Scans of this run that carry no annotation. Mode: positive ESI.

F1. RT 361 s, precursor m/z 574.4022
TALL (above 50% of base peak):
375.1721, 431.2351
MEDIUM (10-50%):
455.1867, 487.2969
SHORT (below 10%):
112.1287, 241.1087, 268.0139, 377.1989, 419.2189

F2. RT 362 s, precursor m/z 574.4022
TALL (above 50% of base peak):
487.1454
MEDIUM (10-50%):
431.2427, 555.3994, 556.4018, 557.3107, 574.4098
SHORT (below 10%):
375.1046, 455.1001, 489.9595, 514.9916

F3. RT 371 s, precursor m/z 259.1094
TALL (above 50% of base peak):
203.0470
MEDIUM (10-50%):
259.1100
SHORT (below 10%):
105.0335

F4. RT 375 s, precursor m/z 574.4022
TALL (above 50% of base peak):
375.1721, 431.2350
MEDIUM (10-50%):
487.2973
SHORT (below 10%):
142.0165, 308.6856, 319.1042, 353.2218, 497.8823, 545.3362, 572.8358

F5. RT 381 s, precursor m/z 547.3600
TALL (above 50% of base peak):
529.2852, 530.3187
MEDIUM (10-50%):
487.1255, 538.4269
SHORT (below 10%):
403.3116, 449.0778, 476.0059, 488.1559, 493.3628, 511.4362

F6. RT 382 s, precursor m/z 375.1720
TALL (above 50% of base peak):
319.1095, 375.1721
MEDIUM (10-50%):
263.0469

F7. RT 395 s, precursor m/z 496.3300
TALL (above 50% of base peak):
478.2949
MEDIUM (10-50%):
184.0199, 479.3081
SHORT (below 10%):
104.0398, 105.0936, 185.0711, 186.0610, 255.2146, 476.3362, 477.3560

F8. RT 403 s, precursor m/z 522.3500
TALL (above 50% of base peak):
184.0735
MEDIUM (10-50%):
104.1070, 185.0772, 186.0779, 458.4070, 522.3463
SHORT (below 10%):
105.1101, 457.4039, 468.3909, 486.4022

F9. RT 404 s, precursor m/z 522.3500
TALL (above 50% of base peak):
504.2693
MEDIUM (10-50%):
183.9588, 184.9607, 185.9670, 503.3249
SHORT (below 10%):
457.3492, 458.3325, 467.2917, 485.3226, 486.3168

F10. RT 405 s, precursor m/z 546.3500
TALL (above 50% of base peak):
184.0735
MEDIUM (10-50%):
104.1069, 105.1102, 185.0772, 186.0777, 546.3466
SHORT (below 10%):
106.1108, 167.9787, 485.2036, 528.3362

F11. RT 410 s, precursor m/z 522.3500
TALL (above 50% of base peak):
503.2818, 504.2537
MEDIUM (10-50%):
183.9802, 184.9676
SHORT (below 10%):
186.0064, 485.4071, 486.3868, 502.3271

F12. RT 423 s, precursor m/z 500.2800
TALL (above 50% of base peak):
457.2330
MEDIUM (10-50%):
439.2226, 500.2798
SHORT (below 10%):
120.9662, 145.9980, 164.0086, 195.0033, 337.2740, 359.2556, 377.2668

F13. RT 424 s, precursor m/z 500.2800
TALL (above 50% of base peak):
439.2119, 457.2026
MEDIUM (10-50%):
482.2045
SHORT (below 10%):
377.2647, 440.0457, 483.3672

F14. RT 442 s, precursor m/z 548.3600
TALL (above 50% of base peak):
184.0736
MEDIUM (10-50%):
104.1069, 105.1103, 185.0771, 186.0779, 548.3611
SHORT (below 10%):
167.9797, 461.2648, 487.2206, 530.3519

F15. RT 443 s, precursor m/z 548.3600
TALL (above 50% of base peak):
530.3541
MEDIUM (10-50%):
183.9876, 487.1451, 529.3809, 531.3505
SHORT (below 10%):
185.0702, 185.9933, 488.2234, 512.4369, 528.3561

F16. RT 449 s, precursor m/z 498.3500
TALL (above 50% of base peak):
184.0735
MEDIUM (10-50%):
104.1069, 105.1102, 185.0771, 186.0778, 498.3458
SHORT (below 10%):
314.2775, 315.2809, 479.3327, 480.3353

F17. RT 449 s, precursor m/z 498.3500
TALL (above 50% of base peak):
479.3570
MEDIUM (10-50%):
184.0507, 480.3129
SHORT (below 10%):
104.0918, 105.0640, 185.0484, 186.0504, 478.5132

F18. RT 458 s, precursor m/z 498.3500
TALL (above 50% of base peak):
184.0735
MEDIUM (10-50%):
104.1069, 105.1101, 185.0770, 186.0778, 498.3459
SHORT (below 10%):
124.9995, 315.2797, 479.3329, 480.3353

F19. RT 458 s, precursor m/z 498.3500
TALL (above 50% of base peak):
479.2908, 480.2738
MEDIUM (10-50%):
104.0317, 184.0084, 185.0043
SHORT (below 10%):
105.0417, 185.9988, 478.2870

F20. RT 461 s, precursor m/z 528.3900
TALL (above 50% of base peak):
104.1070, 184.0736
MEDIUM (10-50%):
510.3834, 528.3953
SHORT (below 10%):
258.1103, 345.3267, 478.3298, 498.7849, 504.3441

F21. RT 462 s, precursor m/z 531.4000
TALL (above 50% of base peak):
184.0736, 531.4034
MEDIUM (10-50%):
104.1070, 105.1103, 185.0773, 186.0780, 513.3953
SHORT (below 10%):
258.1097, 348.3395, 512.3932

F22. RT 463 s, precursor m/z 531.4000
TALL (above 50% of base peak):
512.3530, 513.3122
MEDIUM (10-50%):
183.9951, 185.0012
SHORT (below 10%):
186.0146, 511.3872

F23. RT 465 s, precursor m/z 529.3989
TALL (above 50% of base peak):
184.0734
MEDIUM (10-50%):
104.1069, 185.0770
SHORT (below 10%):
105.1101, 124.9998, 258.1101, 347.3377, 511.3888, 512.3925, 529.3991

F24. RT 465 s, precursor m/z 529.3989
TALL (above 50% of base peak):
511.3748, 512.3541
MEDIUM (10-50%):
184.0134
SHORT (below 10%):
124.9152, 185.0300

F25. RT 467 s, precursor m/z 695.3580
TALL (above 50% of base peak):
620.3823, 677.4354, 678.3380, 686.0186
MEDIUM (10-50%):
415.0788, 433.2203, 526.1960, 546.3247, 592.2128, 676.5449

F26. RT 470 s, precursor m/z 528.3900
TALL (above 50% of base peak):
104.1069, 184.0735, 528.3940
MEDIUM (10-50%):
510.3832
SHORT (below 10%):
258.1103, 345.3275

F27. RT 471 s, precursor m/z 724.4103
TALL (above 50% of base peak):
581.2425
MEDIUM (10-50%):
525.1818, 637.3055
SHORT (below 10%):
104.1065, 183.8207, 184.0726, 385.9426, 430.6838, 469.0944, 698.2036

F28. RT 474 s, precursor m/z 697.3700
TALL (above 50% of base peak):
659.2875
MEDIUM (10-50%):
660.2871
SHORT (below 10%):
112.9877, 184.0740, 197.0780, 274.2755, 372.2509, 465.1870, 526.1666, 581.2416

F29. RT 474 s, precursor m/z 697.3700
TALL (above 50% of base peak):
637.2543, 659.2303
MEDIUM (10-50%):
638.2794, 660.2661, 667.3611, 679.5045, 680.4796, 688.1603, 688.8544
SHORT (below 10%):
639.3354

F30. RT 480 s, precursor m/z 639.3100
TALL (above 50% of base peak):
583.2493
MEDIUM (10-50%):
526.1841, 527.1866, 582.2458, 639.3120
SHORT (below 10%):
338.0272, 393.0866, 394.0898, 395.0922, 525.1717

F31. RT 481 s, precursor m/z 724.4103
TALL (above 50% of base peak):
637.2249
MEDIUM (10-50%):
476.3218, 618.0396, 706.4346, 707.4357
SHORT (below 10%):
517.2532, 574.4068, 665.2222, 666.4691, 674.9962

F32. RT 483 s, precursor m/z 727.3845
TALL (above 50% of base peak):
613.2700, 669.3319
MEDIUM (10-50%):
369.1822, 557.2073
SHORT (below 10%):
313.1176, 414.3581, 443.3181, 469.0837, 525.1616, 652.0977

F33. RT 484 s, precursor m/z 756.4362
TALL (above 50% of base peak):
369.1827, 613.2696, 669.3318
MEDIUM (10-50%):
313.1201, 557.2071, 614.2734, 670.3372
SHORT (below 10%):
181.0263, 283.1096, 370.1865

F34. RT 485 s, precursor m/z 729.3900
TALL (above 50% of base peak):
614.2731, 615.2764, 670.3369, 671.3388
MEDIUM (10-50%):
369.1816, 370.1872, 371.1902, 559.2161
SHORT (below 10%):
458.0550, 613.2770

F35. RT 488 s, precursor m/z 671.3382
TALL (above 50% of base peak):
369.1829, 370.1865, 558.2101, 614.2728, 615.2763, 671.3392
MEDIUM (10-50%):
181.0263, 313.1203, 371.1889, 559.2129

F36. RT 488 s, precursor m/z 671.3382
TALL (above 50% of base peak):
614.3355
MEDIUM (10-50%):
613.5903, 615.1799
SHORT (below 10%):
369.2240, 370.2115, 371.2085, 557.2299, 558.2299, 559.2289

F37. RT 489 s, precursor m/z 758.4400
TALL (above 50% of base peak):
614.2724, 615.2762, 671.3392
MEDIUM (10-50%):
184.0737, 369.1824, 370.1866, 371.1894, 558.2126, 559.2126, 670.3351

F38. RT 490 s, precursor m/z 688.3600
TALL (above 50% of base peak):
114.9802, 184.0739, 384.9255, 396.6562, 426.3026, 431.2469, 504.0336, 570.5833

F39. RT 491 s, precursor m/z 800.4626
TALL (above 50% of base peak):
669.1604, 670.2701, 671.3126
MEDIUM (10-50%):
487.4232, 702.0648, 715.2889, 740.5531, 741.4355, 742.3022, 790.8821

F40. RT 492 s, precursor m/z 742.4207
TALL (above 50% of base peak):
369.1826, 613.2690, 669.3314
MEDIUM (10-50%):
313.1203, 557.2059
SHORT (below 10%):
181.0261, 184.0731, 245.0934, 283.1079, 383.1979

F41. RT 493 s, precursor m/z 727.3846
TALL (above 50% of base peak):
613.2679, 669.3304
MEDIUM (10-50%):
369.1823, 557.1985
SHORT (below 10%):
309.2023, 313.1196, 331.6869, 543.6842, 592.2722, 682.4399

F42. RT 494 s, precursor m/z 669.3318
TALL (above 50% of base peak):
369.1826, 557.2070, 613.2695
MEDIUM (10-50%):
181.0262, 283.1096, 313.1201, 669.3318
SHORT (below 10%):
245.0940, 383.1983, 501.1439

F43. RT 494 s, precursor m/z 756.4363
TALL (above 50% of base peak):
613.2693, 669.3317
MEDIUM (10-50%):
369.1826, 557.2064
SHORT (below 10%):
181.0260, 245.0936, 283.1104, 313.1199, 339.1708, 383.2012

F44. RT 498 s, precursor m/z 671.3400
TALL (above 50% of base peak):
369.1825, 370.1860, 558.2095, 614.2721, 615.2757
MEDIUM (10-50%):
181.0261, 313.1200, 371.1886, 559.2119, 671.3336

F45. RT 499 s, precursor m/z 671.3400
TALL (above 50% of base peak):
614.3358, 615.2234
MEDIUM (10-50%):
613.5154
SHORT (below 10%):
369.1999, 370.1951, 371.2010, 557.1963, 558.2199, 559.2273

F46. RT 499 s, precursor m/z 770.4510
TALL (above 50% of base peak):
669.2377
SHORT (below 10%):
550.2061, 670.3337, 671.4411, 685.3535, 688.5363, 712.5253, 751.4010, 752.4682, 761.2090

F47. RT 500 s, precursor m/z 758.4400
TALL (above 50% of base peak):
184.0736, 615.2751, 671.3394
MEDIUM (10-50%):
370.1855, 371.1916, 558.2017, 559.2137, 614.2731, 670.3369
SHORT (below 10%):
90.1186

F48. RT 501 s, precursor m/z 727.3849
TALL (above 50% of base peak):
613.2689, 669.3309
MEDIUM (10-50%):
369.1828, 557.2071
SHORT (below 10%):
102.0324, 238.9944, 245.0079, 284.8238, 325.6956, 553.9662

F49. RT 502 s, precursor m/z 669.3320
TALL (above 50% of base peak):
369.1826, 557.2071, 613.2695
MEDIUM (10-50%):
181.0262, 283.1097, 313.1201, 669.3317
SHORT (below 10%):
245.0939, 383.1985, 501.1440

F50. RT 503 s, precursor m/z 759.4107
TALL (above 50% of base peak):
401.2087, 402.2124
MEDIUM (10-50%):
241.0626, 245.0938, 702.3624
SHORT (below 10%):
184.0735, 189.0314, 246.0972, 371.1980, 701.3580

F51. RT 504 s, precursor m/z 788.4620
TALL (above 50% of base peak):
401.2087
MEDIUM (10-50%):
241.0625, 245.0938, 701.3583
SHORT (below 10%):
184.0732, 189.0313, 301.1563, 315.1355, 345.1465, 371.1982

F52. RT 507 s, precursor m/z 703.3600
TALL (above 50% of base peak):
401.2094, 402.2128
MEDIUM (10-50%):
189.0315, 241.0630, 242.0664, 245.0941, 246.0974, 403.2151
SHORT (below 10%):
190.0349, 247.0995

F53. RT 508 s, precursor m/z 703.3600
TALL (above 50% of base peak):
402.2596
MEDIUM (10-50%):
403.0492, 646.2779
SHORT (below 10%):
189.1313, 241.1362, 245.1362, 246.1404, 371.2714, 372.2809, 647.2433

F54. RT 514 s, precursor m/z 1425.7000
TALL (above 50% of base peak):
723.2994, 724.2953, 725.3115

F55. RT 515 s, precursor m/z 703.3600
TALL (above 50% of base peak):
401.2089, 402.2124
MEDIUM (10-50%):
189.0312, 241.0626, 242.0661, 245.0939, 246.0972, 403.2150
SHORT (below 10%):
190.0347, 247.0992

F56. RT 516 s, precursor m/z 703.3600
TALL (above 50% of base peak):
401.2450, 402.1992
MEDIUM (10-50%):
403.1511
SHORT (below 10%):
188.9740, 241.0736, 245.0891, 246.0899, 372.1546, 646.3372, 647.2678

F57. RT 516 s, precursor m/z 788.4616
TALL (above 50% of base peak):
401.2088
MEDIUM (10-50%):
241.0626, 245.0940, 701.3588
SHORT (below 10%):
184.0735, 189.0311, 301.1564, 315.1368, 345.1465, 371.1982

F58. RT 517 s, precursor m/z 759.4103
TALL (above 50% of base peak):
401.2088
MEDIUM (10-50%):
245.0938, 701.3615
SHORT (below 10%):
184.0735, 189.0309, 241.0629, 297.1273, 301.1573, 315.1367, 371.1984

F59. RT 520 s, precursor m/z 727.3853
TALL (above 50% of base peak):
613.2695, 669.3314
MEDIUM (10-50%):
369.1812, 557.2095
SHORT (below 10%):
150.1107, 184.0729, 427.2104, 629.3998, 652.0687, 654.4258

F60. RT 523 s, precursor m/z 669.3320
TALL (above 50% of base peak):
369.1829, 557.2075, 613.2700
MEDIUM (10-50%):
181.0263, 283.1099, 313.1203, 669.3322
SHORT (below 10%):
245.0941, 383.1986, 501.1448

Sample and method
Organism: Homo sapiens
Instrument: LTQ Velos ETD
Clinical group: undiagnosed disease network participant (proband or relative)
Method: LC-MS/MS lipidomics, positive mode
Material: blood plasma
Data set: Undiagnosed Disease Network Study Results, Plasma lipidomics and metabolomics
